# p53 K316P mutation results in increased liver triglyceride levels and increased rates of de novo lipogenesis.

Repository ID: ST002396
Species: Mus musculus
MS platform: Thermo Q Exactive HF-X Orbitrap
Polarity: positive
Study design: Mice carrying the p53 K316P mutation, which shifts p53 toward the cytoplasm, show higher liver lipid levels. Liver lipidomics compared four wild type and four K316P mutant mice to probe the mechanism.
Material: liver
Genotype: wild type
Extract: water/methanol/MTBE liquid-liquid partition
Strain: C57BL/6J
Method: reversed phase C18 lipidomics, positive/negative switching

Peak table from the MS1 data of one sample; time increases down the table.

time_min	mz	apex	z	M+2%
0.63	782.5705	1.5e6	1	-
0.63	786.6017	1.3e6	-	-
0.63	806.5712	9.6e5	1	-
0.63	810.6017	8.5e5	1	26
1.11	286.1144	3.5e6	-	-
1.11	527.1580	2.5e6	-	-
1.11	689.2109	1.3e6	-	-
1.11	296.2948	6.4e5	-	-
1.13	496.2725	1.7e7	1	-
1.13	291.0697	1.1e7	-	-
1.13	478.2621	9.9e6	1	-
1.13	250.0932	6.8e6	1	-
1.13	460.2514	6.1e6	1	-
1.13	1031.5896	5.7e6	1	26
1.13	248.1491	5.5e6	1	-
1.13	514.2832	5.2e6	1	-
1.13	440.1386	3.7e6	-	-
1.13	531.3098	2.7e6	1	-
1.13	252.0775	2.5e6	-	-
1.13	218.1386	2.3e6	-	-
1.13	365.1054	2.0e6	-	-
1.13	355.2630	1.9e6	-	-
1.13	1029.5745	1.9e6	-	-
1.13	261.1443	1.8e6	-	-
1.13	262.1648	1.2e6	-	-
1.13	304.1752	1.1e6	-	-
1.13	707.2596	9.7e5	-	-
1.13	639.2983	9.4e5	-	-
1.13	320.2452	8.9e5	-	-
1.13	450.2676	8.2e5	-	-
1.13	276.1805	7.6e5	-	-
1.13	290.1597	6.1e5	-	-
1.15	538.2809	2.5e7	1	5
1.15	307.0436	1.5e7	-	-
1.15	204.1230	1.5e7	1	-
1.15	498.2884	1.3e7	1	-
1.15	560.2629	1.1e7	1	-
1.15	533.3255	1.0e7	1	4
1.15	337.2523	9.5e6	1	-
1.15	520.2703	6.3e6	1	-
1.15	516.2991	6.0e6	1	-
1.15	536.2654	5.2e6	1	-
1.15	456.1127	5.0e6	-	-
1.15	641.3136	5.0e6	1	-
1.15	203.0525	3.7e6	-	-
1.15	232.1543	2.9e6	-	-
1.15	502.2595	2.8e6	1	-
1.15	319.2419	2.4e6	-	-
1.15	1053.5728	2.1e6	1	-
1.15	558.2466	2.0e6	1	-
1.15	413.2658	1.9e6	1	-
1.15	266.1362	1.7e6	-	-
1.15	209.1324	1.5e6	-	-
1.15	484.2491	1.5e6	-	-
1.15	723.2334	1.4e6	-	-
1.15	663.2953	1.2e6	-	-
1.15	309.0413	1.1e6	-	-
1.15	227.1429	9.5e5	-	-
1.15	1091.5274	9.2e5	-	-
1.15	240.1017	9.0e5	-	-
1.15	332.9561	9.0e5	-	-
1.15	292.2017	7.9e5	-	-
1.15	543.1322	7.8e5	-	-
1.15	352.1577	7.3e5	-	-
1.15	518.2546	7.1e5	-	-
1.15	1069.5457	6.9e5	-	-
1.15	381.0793	6.6e5	-	-
1.15	354.1732	6.6e5	-	-
1.15	1015.5943	6.4e5	-	-
1.15	1097.5323	6.1e5	-	-
1.15	458.3629	6.1e5	-	-
1.15	886.2048	6.1e5	-	-
1.15	564.3610	5.8e5	-	-
1.15	265.1118	5.6e5	-	-
1.17	554.2550	2.4e7	1	12
1.17	576.2370	1.5e7	1	12
1.17	296.0659	8.0e6	1	8
1.17	592.2110	7.9e6	1	22
1.17	552.2392	5.1e6	1	-
1.17	574.2211	2.9e6	1	23
1.17	536.2441	2.4e6	1	-
1.17	210.1101	2.0e6	-	-
1.17	590.1952	1.5e6	-	-
1.17	739.2079	1.4e6	-	-
1.17	1113.5083	1.2e6	-	-
1.17	201.9337	1.2e6	-	-
1.17	219.0266	1.1e6	-	-
1.17	260.1857	1.1e6	-	-
1.17	282.1103	9.1e5	-	-
1.17	460.3787	8.4e5	-	-
1.17	225.0999	8.3e5	-	-
1.17	348.9302	7.1e5	-	-
1.17	432.3840	7.1e5	-	-
1.17	544.2677	6.5e5	-	-
1.17	504.2751	6.4e5	-	-
1.17	701.2506	6.1e5	-	-
1.17	647.3936	6.0e5	-	-
1.17	755.1812	6.0e5	-	-
1.17	305.1571	6.0e5	-	-
1.17	248.1257	5.7e5	-	-
1.17	226.0840	5.6e5	-	-
1.20	430.3680	9.4e5	-	-
1.22	464.2831	1.2e7	1	-
1.22	538.2602	1.9e6	1	-
1.22	446.3996	1.3e6	-	-
1.22	522.2864	1.3e6	1	-
1.22	560.2414	1.1e6	1	-
1.22	224.1257	6.7e5	-	-
1.24	537.3305	3.1e6	1	-
1.24	368.2398	1.9e6	-	-
1.24	521.3564	1.7e6	1	-
1.24	523.3153	1.6e6	-	-
1.24	567.3415	1.2e6	-	-
1.24	444.3837	1.1e6	-	-
1.24	564.3412	1.0e6	-	-
1.24	337.1047	9.7e5	-	-
1.24	321.1309	9.1e5	-	-
1.24	398.1941	8.7e5	-	-
1.24	413.2471	8.7e5	-	-
1.24	536.3489	8.7e5	-	-
1.24	553.3257	7.5e5	-	-
1.24	288.2169	7.1e5	-	-
1.24	578.3569	7.0e5	-	-
1.24	519.3407	6.3e5	-	-
1.24	520.3784	6.2e5	-	-
1.24	370.2170	6.2e5	-	-
1.24	551.3091	6.0e5	-	-
1.24	537.3511	5.6e5	-	-
1.27	617.3216	2.6e6	1	-
1.27	384.2148	2.4e6	1	-
1.27	380.1833	1.6e6	1	-
1.27	535.3149	1.2e6	-	-
1.27	549.3305	1.1e6	1	-
1.27	581.3568	1.0e6	1	-
1.27	346.2526	9.8e5	-	-
1.27	569.3569	8.6e5	-	-
1.27	608.5362	7.2e5	-	-
1.27	555.3410	7.2e5	-	-
1.27	491.2893	6.8e5	-	-
1.27	342.2042	6.8e5	-	-
1.27	479.2883	6.6e5	-	-
1.27	400.2097	6.5e5	-	-
1.27	511.3149	6.3e5	-	-
1.27	624.5307	5.8e5	-	-
1.27	595.3719	5.6e5	-	-
1.29	382.1990	3.5e6	1	-
1.29	493.3045	1.3e6	1	-
1.29	525.3307	1.3e6	1	-
1.29	326.2310	9.2e5	-	-
1.29	563.3459	9.1e5	-	-
1.29	371.2582	7.6e5	-	-
1.29	421.1922	7.1e5	-	-
1.29	583.3727	6.7e5	-	-
1.29	340.1884	6.6e5	-	-
1.29	305.2221	6.2e5	-	-
1.31	395.2306	3.3e6	1	-
1.31	364.1885	2.7e6	1	-
1.31	539.3464	2.6e6	1	-
1.31	505.3045	1.8e6	1	-
1.31	307.2378	1.5e6	-	-
1.31	381.2514	6.8e5	-	-
1.34	368.2199	1.0e7	1	-
1.34	366.2043	8.6e6	1	7
1.34	324.1935	2.1e6	1	-
1.34	346.1779	1.2e6	1	-
1.34	386.2305	9.8e5	-	-
1.34	322.1778	8.9e5	-	-
1.34	324.2152	7.1e5	-	-
1.34	577.3611	6.3e5	-	-
1.34	393.2146	6.0e5	-	-
1.36	348.1935	5.6e6	1	7
1.36	366.2244	2.4e6	1	-
1.36	326.2091	1.6e6	-	-
1.36	330.2039	1.2e6	1	-
1.36	507.3407	9.4e5	-	-
1.36	370.2555	9.2e5	-	-
1.36	505.3404	8.8e5	-	-
1.38	350.2093	1.1e7	1	8
1.38	370.2355	5.6e6	1	6
1.38	521.3351	4.0e6	-	-
1.38	519.3201	3.0e6	1	-
1.38	379.2566	2.8e6	1	-
1.38	507.3201	2.6e6	1	-
1.38	348.2137	2.0e6	1	-
1.38	565.3617	1.7e6	1	-
1.38	551.3466	1.6e6	1	-
1.38	306.2041	1.5e6	-	-
1.38	469.1625	1.4e6	1	-
1.38	495.3195	1.3e6	1	-
1.38	553.3615	1.3e6	1	-
1.38	291.1955	1.2e6	-	-
1.38	364.2089	1.1e6	-	-
1.38	477.3300	1.0e6	-	-
1.38	535.3508	9.6e5	-	-
1.38	414.2152	8.0e5	-	-
1.38	567.3776	7.5e5	-	-
1.38	354.2223	7.5e5	-	-
1.38	524.3752	7.2e5	-	-
1.38	398.2418	6.5e5	-	-
1.38	481.3037	6.5e5	-	-
1.38	336.2143	6.1e5	-	-
1.40	352.2456	1.3e7	1	-
1.40	350.2298	9.4e6	1	98
1.40	332.2195	7.0e6	1	-
1.40	308.2200	4.7e6	1	-
1.40	264.1935	9.5e5	-	-
1.40	262.1778	8.5e5	-	-
1.40	533.3344	6.0e5	-	-
1.40	249.1849	6.0e5	-	-
1.42	293.2110	3.3e6	1	-
1.42	477.3810	2.5e6	1	-
1.42	275.2006	2.5e6	1	-
1.42	535.3719	1.3e6	1	-
1.42	509.3568	1.1e6	1	-
1.42	504.3487	8.9e5	-	-
1.42	547.3724	8.1e5	-	-
1.42	373.2736	7.2e5	-	-
1.42	240.1956	5.8e5	-	-
1.45	354.2613	1.0e7	-	-
1.45	310.2363	5.3e6	1	-
1.45	355.2635	4.7e6	-	-
1.45	509.3350	2.7e6	1	-
1.45	523.3723	2.3e6	-	-
1.45	522.3387	1.6e6	-	-
1.45	489.3307	1.3e6	1	-
1.45	463.3653	1.1e6	1	-
1.45	469.3641	5.8e5	-	-
1.47	334.2351	2.0e7	1	-
1.47	493.3609	3.6e6	-	-
1.47	479.3452	1.6e6	-	-
1.47	537.3877	1.4e6	1	-
1.47	322.2354	1.1e6	-	-
1.47	330.2637	9.3e5	-	-
1.47	465.3301	6.4e5	-	-
1.47	380.2407	5.8e5	-	-
1.49	376.2594	5.4e6	1	-
1.49	503.3454	2.7e6	-	-
1.49	491.3454	2.5e6	1	-
1.49	319.2744	1.7e6	-	-
1.49	549.3875	1.6e6	1	-
1.49	320.2197	6.6e5	-	-
1.49	363.2616	6.3e5	-	-
1.52	295.2266	5.5e6	1	-
1.52	523.3507	3.4e6	1	13
1.52	312.2531	3.1e6	-	-
1.52	432.2380	2.4e6	1	-
1.52	508.3804	2.4e6	-	-
1.52	506.3646	1.6e6	-	-
1.52	474.2845	9.0e5	1	-
1.52	274.2166	7.2e5	-	-
1.52	218.7093	6.6e5	-	-
1.54	415.2113	3.1e7	1	4
1.54	437.1934	1.3e7	1	4
1.54	291.2429	3.4e6	1	-
1.54	276.2322	2.2e6	1	-
1.54	259.2056	1.6e6	-	-
1.54	516.3319	1.6e6	1	-
1.54	308.1985	1.3e6	-	-
1.54	502.3160	1.2e6	1	-
1.54	324.2512	9.1e5	-	-
1.54	459.2489	8.5e5	-	-
1.54	551.4036	7.9e5	-	-
1.54	465.3687	7.7e5	-	-
1.54	281.1383	7.5e5	-	-
1.56	483.3794	1.7e6	-	-
1.56	514.3162	9.9e5	1	-
1.56	497.3950	8.7e5	1	-
1.56	460.2692	8.5e5	1	-
1.56	495.3796	5.7e5	-	-
1.58	289.2273	2.3e6	1	-
1.58	758.5690	1.9e6	1	-
1.58	786.5996	1.3e6	1	-
1.58	782.5685	1.2e6	-	-
1.58	760.5813	8.9e5	1	-
1.58	426.3211	7.4e5	1	-
1.58	898.7837	6.3e5	-	-
1.58	509.3961	5.9e5	1	-
1.58	810.5995	5.9e5	-	-
1.58	318.2616	5.6e5	-	-
1.60	356.2666	1.0e6	-	-
1.60	481.3640	9.5e5	-	-
1.60	440.3370	7.9e5	-	-
1.60	484.3632	6.3e5	-	-
1.60	274.2351	6.1e5	-	-
1.62	292.2252	7.6e6	1	-
1.62	252.2321	5.2e6	1	-
1.62	505.3610	5.2e6	-	-
1.62	235.2055	1.7e6	1	-
1.62	217.1950	1.2e6	-	-
1.62	494.3644	1.1e6	-	-
1.62	425.1486	6.1e5	-	-
1.62	311.2575	5.8e5	-	-
1.64	251.2004	6.5e6	1	-
1.64	354.2405	4.0e6	1	-
1.64	314.2686	2.9e6	1	-
1.64	306.1828	2.7e6	1	-
1.64	316.2844	2.1e6	1	-
1.64	299.2773	1.9e6	-	-
1.64	341.3051	1.4e6	-	-
1.64	491.3824	9.4e5	-	-
1.64	435.3578	8.5e5	-	-
1.64	480.3295	7.1e5	1	-
1.64	484.3824	5.8e5	-	-
1.66	290.2089	1.6e7	1	-
1.66	268.2270	1.3e7	1	2
1.66	281.2474	1.7e6	-	-
1.66	233.1899	1.6e6	1	-
1.66	223.2056	1.6e6	1	-
1.66	320.2770	1.4e6	-	-
1.66	494.3451	1.4e6	-	-
1.66	506.3445	9.4e5	-	-
1.66	477.3665	7.8e5	1	-
1.66	511.4106	6.1e5	-	-
1.69	387.1929	3.7e6	1	-
1.69	331.1303	1.4e6	1	-
1.69	329.2196	1.3e6	1	-
1.69	432.3471	6.3e5	-	-
1.69	471.3791	6.0e5	-	-
1.69	522.3963	5.8e5	-	-
1.71	453.3686	1.5e6	1	-
1.71	299.2580	1.1e6	-	-
1.71	205.1951	9.6e5	-	-
1.71	409.1747	7.2e5	-	-
1.71	414.3729	6.1e5	-	-
1.71	493.3991	5.6e5	-	-
1.73	298.2739	9.6e6	-	-
1.73	322.2926	1.8e6	1	-
1.73	449.3735	1.6e6	-	-
1.73	254.2478	1.5e6	1	-
1.73	247.2056	1.0e6	-	-
1.73	313.2736	7.4e5	-	-
1.75	278.2478	9.9e6	1	-
1.75	507.3771	7.9e6	-	-
1.75	265.2162	2.0e6	1	-
1.75	521.3932	1.8e6	-	-
1.75	485.3949	1.7e6	-	-
1.75	306.2403	1.6e6	-	-
1.75	535.4087	1.1e6	1	-
1.77	467.3845	2.8e6	1	-
1.77	508.3611	2.0e6	-	-
1.77	266.2478	1.7e6	1	-
1.77	253.2524	1.7e6	-	-
1.77	646.4772	7.1e5	-	-
1.77	481.4003	7.1e5	-	-
1.77	369.1825	6.8e5	-	-
1.77	463.3514	6.3e5	-	-
1.77	479.3839	5.6e5	-	-
1.79	316.2248	1.8e7	1	-
1.79	294.2427	1.4e7	1	-
1.79	277.2162	1.2e7	1	-
1.79	332.1986	2.1e6	1	-
1.79	230.2478	2.0e6	1	-
1.79	519.3772	1.8e6	-	-
1.79	249.2213	1.5e6	1	-
1.79	533.3930	1.2e6	-	-
1.79	447.3195	9.2e5	-	-
1.79	231.2107	7.5e5	-	-
1.79	300.2510	7.3e5	-	-
1.81	270.2427	1.6e6	1	-
1.81	433.3787	9.2e5	-	-
1.81	370.2951	8.1e5	-	-
1.83	282.2428	3.3e6	1	-
1.83	399.1930	6.0e5	-	-
1.86	304.2247	4.9e6	1	-
1.86	517.3615	1.4e6	-	-
1.86	342.2637	7.2e5	-	-
1.86	509.3648	7.0e5	-	-
1.86	237.2213	6.3e5	-	-
1.88	627.4707	1.0e6	1	-
1.88	366.2984	5.7e5	-	-
1.90	454.3527	2.0e6	1	-
1.90	616.1770	1.3e6	1	-
1.90	477.3094	6.6e5	-	-
1.92	364.2459	2.2e6	1	-
1.94	336.2302	3.7e6	1	-
1.94	461.3353	2.7e6	1	-
1.94	617.5215	1.1e6	1	-
1.94	396.3111	8.0e5	-	-
1.94	428.3888	6.8e5	1	-
1.94	395.3636	6.6e5	-	-
1.97	263.2371	2.2e7	1	-
1.97	245.2265	1.0e7	-	-
1.97	559.5200	2.7e6	-	-
1.97	304.2822	2.1e6	1	-
1.97	262.2531	8.2e5	-	-
1.97	286.2718	7.9e5	-	-
1.99	336.2119	1.3e6	-	-
1.99	223.1692	5.9e5	-	-
2.01	218.7110	8.7e5	-	-
2.03	302.2666	1.2e7	1	3
2.03	297.2426	3.3e6	1	-
2.03	422.3268	8.3e5	-	-
2.03	495.4155	5.7e5	-	-
2.05	251.2370	2.6e7	1	2
2.05	334.2144	1.6e7	1	-
2.05	468.3686	3.6e6	1	-
2.05	542.3245	2.2e6	1	-
2.05	531.3771	1.3e6	1	-
2.05	219.2109	9.8e5	-	-
2.05	209.1537	9.0e5	-	-
